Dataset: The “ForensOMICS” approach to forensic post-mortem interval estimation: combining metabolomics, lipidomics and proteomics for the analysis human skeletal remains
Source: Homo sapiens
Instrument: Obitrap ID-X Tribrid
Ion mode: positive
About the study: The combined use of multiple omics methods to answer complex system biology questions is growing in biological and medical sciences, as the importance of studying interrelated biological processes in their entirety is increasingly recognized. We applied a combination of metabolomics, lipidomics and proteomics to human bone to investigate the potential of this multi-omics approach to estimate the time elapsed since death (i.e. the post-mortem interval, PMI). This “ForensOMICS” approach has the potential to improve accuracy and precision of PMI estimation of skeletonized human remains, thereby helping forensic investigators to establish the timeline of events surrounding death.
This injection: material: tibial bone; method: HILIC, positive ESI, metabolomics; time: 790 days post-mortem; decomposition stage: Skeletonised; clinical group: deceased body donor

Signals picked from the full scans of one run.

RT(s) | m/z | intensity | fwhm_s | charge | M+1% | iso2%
507 | 139.9873 | 2.0e5 | 2 | - | - | -
507 | 173.4591 | 1.7e5 | 3 | - | - | -
507 | 303.8828 | 1.4e5 | 4 | - | - | -
507 | 143.9585 | 1.0e5 | 3 | - | - | -
507 | 140.9952 | 1.0e5 | 4 | - | - | -
507 | 345.2126 | 9.1e4 | 3 | - | - | -
507 | 169.1694 | 8.1e4 | 6 | - | - | -
507 | 460.3108 | 6.8e4 | 4 | - | - | -
508 | 118.0942 | 2.5e5 | 4 | - | - | -
508 | 523.3345 | 5.8e4 | 4 | - | - | -
508 | 354.2130 | 8.5e4 | 5 | - | - | -
509 | 400.1823 | 1.4e5 | 5 | - | - | -
509 | 337.1860 | 9.5e4 | 8 | - | - | -
509 | 665.4173 | 7.5e4 | 26 | - | - | -
509 | 858.0983 | 7.0e4 | 8 | - | - | -
510 | 607.0942 | 5.7e4 | 3 | - | - | -
510 | 477.3089 | 5.7e4 | 5 | - | - | -
510 | 384.2351 | 5.1e4 | 5 | - | - | -
510 | 398.2392 | 4.6e4 | 3 | - | - | -
510 | 428.2135 | 4.4e4 | 3 | - | - | -
510 | 582.0355 | 5.2e4 | 3 | - | - | -
510 | 222.1206 | 5.0e4 | 4 | - | - | -
511 | 596.3021 | 4.5e4 | 4 | - | - | -
512 | 200.1387 | 2.0e5 | 4 | - | - | -
512 | 426.1978 | 1.1e5 | 9 | - | - | -
512 | 512.2456 | 9.1e4 | 5 | 1 | 29 | -
512 | 370.1718 | 8.0e4 | 5 | - | - | -
512 | 215.0920 | 4.7e4 | 5 | - | - | -
512 | 470.8111 | 4.7e4 | 5 | - | - | -
512 | 471.7950 | 4.4e4 | 12 | - | - | -
513 | 126.0545 | 2.8e5 | 17 | - | - | -
513 | 244.1647 | 1.0e5 | 5 | - | - | -
513 | 413.2502 | 6.3e4 | 5 | - | - | -
513 | 220.9338 | 4.7e4 | 5 | - | - | -
514 | 538.2608 | 1.4e5 | 5 | 1 | 25 | -
514 | 609.2977 | 1.1e5 | 5 | 1 | 24 | -
514 | 345.1438 | 9.3e4 | 5 | - | - | -
514 | 631.2795 | 4.6e4 | 5 | - | - | -
514 | 708.5097 | 4.5e4 | 14 | - | - | -
515 | 560.2426 | 4.9e4 | 5 | - | - | -
516 | 583.2825 | 8.8e4 | 4 | - | - | -
516 | 215.1383 | 8.1e4 | 6 | - | - | -
516 | 285.1912 | 5.9e4 | 5 | - | - | -
516 | 313.1973 | 4.8e4 | 5 | - | - | -
516 | 455.2713 | 4.6e4 | 4 | - | - | -
517 | 441.2088 | 6.4e4 | 6 | - | - | -
517 | 428.2494 | 5.8e4 | 5 | - | - | -
517 | 313.1861 | 1.3e5 | 5 | 1 | 19 | -
517 | 173.4620 | 9.2e4 | 5 | - | - | -
517 | 557.3276 | 5.4e4 | 5 | - | - | -
518 | 126.0545 | 2.0e5 | 13 | - | - | -
518 | 301.1861 | 5.0e4 | 5 | - | - | -
518 | 483.3755 | 4.4e4 | 11 | - | - | -
518 | 537.2655 | 9.2e4 | 5 | - | - | -
518 | 184.0938 | 6.0e4 | 6 | - | - | -
518 | 712.5063 | 5.4e4 | 10 | - | - | -
518 | 440.2133 | 4.9e4 | 5 | - | - | -
518 | 800.0566 | 4.8e4 | 16 | - | - | -
519 | 835.5837 | 1.0e5 | 10 | - | - | -
519 | 163.1088 | 9.5e4 | 5 | - | - | -
519 | 229.1539 | 9.0e4 | 11 | - | - | -
519 | 696.4358 | 7.3e4 | 20 | 1 | 46 | -
519 | 522.9998 | 7.2e4 | 7 | - | - | -
519 | 753.4691 | 6.9e4 | 9 | - | - | -
519 | 163.1183 | 5.6e4 | 6 | - | - | -
519 | 143.1174 | 5.2e4 | 8 | - | - | -
519 | 478.9742 | 4.9e4 | 4 | 3 | 49 | -
519 | 643.9060 | 4.9e4 | 10 | - | - | -
519 | 690.4931 | 4.8e4 | 18 | - | - | -
519 | 521.3345 | 4.8e4 | 26 | - | - | -
519 | 821.5678 | 4.8e4 | 16 | - | - | -
519 | 553.7237 | 4.5e4 | 5 | - | - | -
520 | 189.1227 | 2.1e5 | 7 | - | - | -
520 | 717.3183 | 8.6e4 | 3 | 1 | 54 | -
520 | 162.6977 | 5.0e4 | 3 | - | - | -
520 | 584.3386 | 4.9e4 | 5 | - | - | -
520 | 103.0385 | 4.6e4 | 5 | - | - | -
520 | 271.1756 | 8.1e4 | 4 | - | - | -
520 | 646.4672 | 5.7e4 | 9 | - | - | -
521 | 342.2127 | 1.5e5 | 7 | 1 | 16 | -
521 | 813.5704 | 1.4e5 | 10 | 1 | 46 | -
521 | 316.1605 | 1.2e5 | 3 | - | - | -
521 | 173.4597 | 1.1e5 | 2 | - | - | -
521 | 726.5221 | 9.9e4 | 13 | - | - | -
521 | 777.5417 | 9.6e4 | 11 | 2 | 104 | -
521 | 338.1424 | 9.5e4 | 4 | - | - | -
521 | 948.7163 | 9.3e4 | 6 | 1 | 42 | -
521 | 274.1752 | 9.1e4 | 5 | - | - | -
521 | 267.1420 | 8.4e4 | 2 | - | - | -
521 | 364.1950 | 8.1e4 | 6 | - | - | -
521 | 471.2913 | 7.4e4 | 3 | - | - | -
521 | 541.2601 | 7.4e4 | 6 | - | - | -
521 | 481.2871 | 7.3e4 | 3 | - | - | -
521 | 525.3020 | 7.2e4 | 5 | - | - | -
521 | 665.9194 | 6.8e4 | 5 | - | - | -
521 | 384.2338 | 6.5e4 | 8 | - | - | -
521 | 682.3968 | 6.5e4 | 2 | - | - | -
521 | 775.4822 | 6.3e4 | 7 | - | - | -
521 | 277.1263 | 6.2e4 | 4 | - | - | -
521 | 964.7115 | 5.7e4 | 6 | - | - | -
521 | 753.9711 | 5.2e4 | 7 | - | - | -
521 | 245.1599 | 5.1e4 | 5 | - | - | -
521 | 621.8926 | 4.9e4 | 15 | - | - | -
521 | 512.2450 | 4.9e4 | 9 | - | - | -
521 | 599.8799 | 4.7e4 | 7 | - | - | -
521 | 535.9004 | 4.7e4 | 21 | - | - | -
521 | 734.5192 | 4.6e4 | 9 | - | - | -
521 | 526.4298 | 4.6e4 | 9 | - | - | -
521 | 534.0507 | 4.5e4 | 10 | - | - | -
521 | 784.4880 | 4.4e4 | 11 | - | - | -
521 | 817.6402 | 4.4e4 | 3 | - | - | -
521 | 756.5323 | 4.4e4 | 10 | - | - | -
521 | 159.1123 | 7.2e4 | 6 | - | - | -
521 | 552.3505 | 7.0e4 | 6 | - | - | -
521 | 414.2336 | 6.9e4 | 7 | - | - | -
521 | 430.2284 | 6.6e4 | 3 | - | - | -
521 | 668.4808 | 4.9e4 | 6 | - | - | -
522 | 385.1712 | 3.1e5 | 5 | 1 | 18 | -
522 | 117.1018 | 1.3e5 | 5 | - | - | -
522 | 100.0753 | 9.3e4 | 4 | - | - | -
522 | 407.1529 | 5.0e4 | 3 | - | - | -
522 | 577.7421 | 5.0e4 | 7 | - | - | -
522 | 621.7677 | 4.5e4 | 6 | - | - | -
522 | 238.1155 | 4.4e4 | 6 | - | - | -
522 | 173.4625 | 1.2e5 | 2 | - | - | -
522 | 748.5349 | 9.9e4 | 15 | - | - | -
522 | 216.1335 | 8.6e4 | 6 | - | - | -
522 | 621.3911 | 6.8e4 | 21 | - | - | -
522 | 904.6902 | 6.7e4 | 26 | - | - | -
522 | 581.7009 | 5.7e4 | 6 | - | - | -
522 | 816.6381 | 5.3e4 | 22 | - | - | -
522 | 880.1112 | 5.3e4 | 7 | 2 | 56 | -
522 | 775.9830 | 5.3e4 | 6 | - | - | -
522 | 115.0861 | 4.8e4 | 6 | - | - | -
522 | 902.1241 | 4.7e4 | 10 | - | - | -
522 | 511.2857 | 4.5e4 | 4 | - | - | -
522 | 772.6124 | 4.5e4 | 18 | - | - | -
523 | 383.2283 | 1.7e5 | 6 | - | - | -
523 | 328.1965 | 1.2e5 | 5 | - | - | -
523 | 288.1179 | 1.0e5 | 3 | - | - | -
523 | 464.2488 | 6.3e4 | 3 | - | - | -
523 | 357.2122 | 5.8e4 | 5 | - | - | -
523 | 121.0313 | 4.8e4 | 3 | - | - | -
523 | 682.9969 | 4.7e4 | 6 | - | - | -
523 | 270.1075 | 4.5e4 | 5 | - | - | -
523 | 197.1026 | 4.5e4 | 5 | - | - | -
524 | 113.1069 | 2.1e5 | 5 | - | - | -
524 | 125.9858 | 1.3e5 | 33 | - | - | -
524 | 538.2603 | 1.2e5 | 5 | 1 | 23 | -
524 | 350.1790 | 9.7e4 | 5 | - | - | -
524 | 499.2862 | 9.3e4 | 3 | - | - | -
524 | 709.9439 | 8.7e4 | 4 | - | - | -
524 | 276.1067 | 7.8e4 | 3 | - | - | -
524 | 328.1491 | 7.1e4 | 3 | - | - | -
524 | 433.2827 | 6.5e4 | 6 | - | - | -
524 | 537.6750 | 6.4e4 | 18 | - | - | -
524 | 320.1705 | 6.1e4 | 4 | - | - | -
524 | 822.0694 | 5.8e4 | 3 | - | - | -
524 | 622.2804 | 5.7e4 | 4 | - | - | -
524 | 705.0096 | 5.7e4 | 11 | - | - | -
524 | 779.4485 | 5.5e4 | 4 | - | - | -
524 | 469.2755 | 5.0e4 | 5 | - | - | -
524 | 667.3745 | 4.8e4 | 3 | - | - | -
524 | 560.2419 | 4.8e4 | 4 | - | - | -
524 | 440.2486 | 4.5e4 | 5 | - | - | -
524 | 264.1066 | 4.5e4 | 3 | - | - | -
524 | 491.8740 | 4.5e4 | 9 | - | - | -
524 | 836.0849 | 8.6e4 | 26 | - | - | -
525 | 356.2283 | 1.3e5 | 6 | - | - | -
525 | 188.1387 | 1.0e5 | 4 | - | - | -
525 | 240.1798 | 6.7e4 | 29 | - | - | -
525 | 508.6584 | 6.5e4 | 8 | - | - | -
525 | 728.5863 | 5.5e4 | 20 | - | - | -
525 | 797.9970 | 5.0e4 | 11 | - | - | -
525 | 684.5600 | 4.7e4 | 11 | - | - | -
525 | 458.2348 | 4.5e4 | 3 | - | - | -
525 | 501.3019 | 6.2e4 | 4 | - | - | -
525 | 639.3077 | 5.0e4 | 6 | - | - | -
525 | 239.0631 | 4.8e4 | 3 | - | - | -
527 | 425.2500 | 9.4e4 | 6 | - | - | -
527 | 422.1641 | 7.4e4 | 5 | - | - | -
527 | 313.1973 | 5.9e4 | 5 | - | - | -
527 | 138.0545 | 5.3e4 | 5 | - | - | -
527 | 257.1600 | 1.7e5 | 4 | 1 | 17 | -
527 | 400.1821 | 1.1e5 | 5 | 1 | 41 | -
528 | 144.1014 | 2.3e5 | 5 | - | - | -
528 | 447.2319 | 9.4e4 | 7 | - | - | -
528 | 260.1597 | 7.1e4 | 6 | - | - | -
528 | 175.1184 | 6.8e4 | 5 | - | - | -
529 | 316.1970 | 4.5e4 | 5 | - | - | -
530 | 242.1492 | 2.3e5 | 5 | 1 | 11 | -
531 | 228.1448 | 7.2e4 | 3 | - | - | -
531 | 259.1756 | 7.2e4 | 6 | - | - | -
532 | 272.1596 | 3.0e5 | 4 | 1 | 12 | -
532 | 384.2237 | 5.1e4 | 4 | - | - | -
532 | 223.1070 | 1.2e5 | 4 | - | - | -
533 | 279.1419 | 1.8e5 | 6 | 1 | 12 | -
533 | 299.1817 | 3.1e5 | 6 | 1 | 13 | -
533 | 267.1423 | 5.3e4 | 7 | - | - | -
533 | 596.3389 | 5.3e4 | 4 | 1 | 26 | -
